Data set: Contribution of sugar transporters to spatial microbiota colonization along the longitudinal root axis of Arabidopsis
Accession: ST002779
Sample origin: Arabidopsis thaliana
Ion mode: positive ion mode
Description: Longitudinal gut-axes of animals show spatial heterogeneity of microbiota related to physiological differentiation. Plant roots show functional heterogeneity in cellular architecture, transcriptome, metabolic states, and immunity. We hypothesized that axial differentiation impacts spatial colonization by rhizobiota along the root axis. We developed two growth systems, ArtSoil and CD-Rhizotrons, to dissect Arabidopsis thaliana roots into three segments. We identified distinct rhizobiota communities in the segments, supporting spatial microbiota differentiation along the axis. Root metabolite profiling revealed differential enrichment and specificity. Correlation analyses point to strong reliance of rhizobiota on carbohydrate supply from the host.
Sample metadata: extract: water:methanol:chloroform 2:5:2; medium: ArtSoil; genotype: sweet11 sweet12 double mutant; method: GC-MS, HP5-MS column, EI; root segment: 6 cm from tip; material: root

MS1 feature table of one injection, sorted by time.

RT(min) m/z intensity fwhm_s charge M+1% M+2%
5.98 115.1 3.9e3 2 - - -
5.98 113.1 3.8e3 2 - - -
5.98 87.0 3.1e3 3 - - -
5.99 171.1 3.8e3 1 1 13 -
6.05 98.0 1.2e3 3 - - -
6.07 174.0 7.1e3 1 1 18 9
6.07 146.1 2.6e3 1 - - -
6.07 89.0 2.2e3 2 - - -
6.08 228.0 5.8e3 1 1 18 6
6.10 95.0 1.9e3 2 - - -
6.10 97.0 4.8e3 2 - - -
6.10 128.1 4.4e3 1 - - -
6.12 151.0 8.1e3 1 1 19 10
6.12 166.0 2.4e3 1 - - -
6.13 84.0 1.6e3 2 - - -
6.13 71.1 5.5e3 2 - - -
6.13 85.1 3.5e3 2 - - -
6.13 113.0 1.5e3 2 - - -
6.14 174.1 8.1e3 1 1 22 -
6.16 193.0 8.0e3 1 1 18 14
6.16 189.0 7.2e3 2 - - -
6.16 263.0 4.7e3 1 1 30 -
6.16 96.0 2.9e3 2 - - -
6.16 203.0 2.4e3 1 - - -
6.16 299.1 1.6e3 1 1 18 -
6.16 124.1 1.3e3 1 - - -
6.16 133.0 9.1e3 2 - - -
6.16 247.0 6.7e3 1 1 29 -
6.16 177.0 4.7e3 1 1 23 -
6.16 265.0 4.6e3 1 1 30 18
6.16 140.0 3.6e3 1 - - -
6.16 146.1 3.4e3 4 - - -
6.16 119.0 3.2e3 2 - - -
6.16 210.9 3.0e3 1 - - -
6.16 205.0 2.6e3 1 - - -
6.16 249.0 2.5e3 2 1 27 15
6.16 104.0 2.3e3 2 - - -
6.16 162.9 1.8e3 1 - - -
6.16 108.9 1.6e3 2 - - -
6.16 178.9 1.5e3 1 - - -
6.16 165.0 1.5e3 1 - - -
6.16 187.0 3.2e3 1 - - -
6.16 108.0 2.9e3 2 - - -
6.16 145.0 2.5e3 2 - - -
6.16 256.0 2.0e3 1 - - -
6.16 140.8 1.2e3 2 - - -
6.18 259.0 1.8e3 1 - - -
6.18 304.0 1.2e3 2 - - -
6.20 100.0 4.5e3 2 - - -
6.20 114.9 2.5e3 2 - - -
6.20 192.0 8.6e3 1 - - -
6.20 88.0 7.5e3 2 - - -
6.20 203.0 1.8e3 1 - - -
6.20 151.0 1.3e3 2 - - -
6.21 101.0 3.8e3 2 - - -
6.21 102.0 3.2e3 2 - - -
6.21 193.0 3.0e3 2 - - -
6.21 66.9 2.9e3 3 - - -
6.21 150.0 2.5e3 2 - - -
6.21 129.0 2.5e3 2 - - -
6.21 175.0 2.1e3 1 - - -
6.21 88.9 1.7e3 2 - - -
6.24 128.0 1.8e3 5 - - -
6.25 146.1 2.4e3 1 - - -
6.26 174.1 8.3e3 1 - - -
6.26 285.0 1.5e3 2 - - -
6.28 221.0 3.7e3 2 - - -
6.28 222.0 1.2e3 1 - - -
6.28 197.0 2.3e3 1 - - -
6.28 251.0 2.2e3 1 1 25 -
6.29 83.0 1.3e3 2 - - -
6.30 146.1 2.4e3 2 - - -
6.30 132.0 4.8e3 2 - - -
6.30 145.0 2.5e3 1 - - -
6.30 116.0 1.6e3 2 - - -
6.30 128.9 2.9e3 2 - - -
6.33 105.0 2.7e3 3 - - -
6.35 192.0 1.3e3 2 - - -
6.35 95.0 1.4e3 2 - - -
6.36 133.0 8.5e3 2 - - -
6.36 161.0 4.9e3 1 1 19 14
6.36 81.0 2.7e3 2 - - -
6.38 193.0 1.9e3 2 - - -
6.38 237.0 1.7e3 1 - - -
6.38 282.0 1.2e3 2 - - -
6.43 173.1 3.4e3 2 1 20 -
6.44 109.0 1.3e3 2 - - -
6.45 117.0 6.1e3 2 - - -
6.45 160.1 5.5e3 1 1 21 15
6.45 98.0 3.6e3 2 - - -
6.45 83.1 3.2e3 2 - - -
6.45 129.0 3.0e3 2 - - -
6.45 159.0 1.2e3 2 - - -
6.45 145.0 5.9e3 1 - - -
6.45 144.0 2.9e3 2 - - -
6.49 156.0 1.4e3 1 - - -
6.49 154.0 4.5e3 2 1 13 -
6.50 146.0 3.4e3 6 - - -
6.51 170.0 7.5e3 1 1 12 6
6.51 120.0 2.9e3 1 - - -
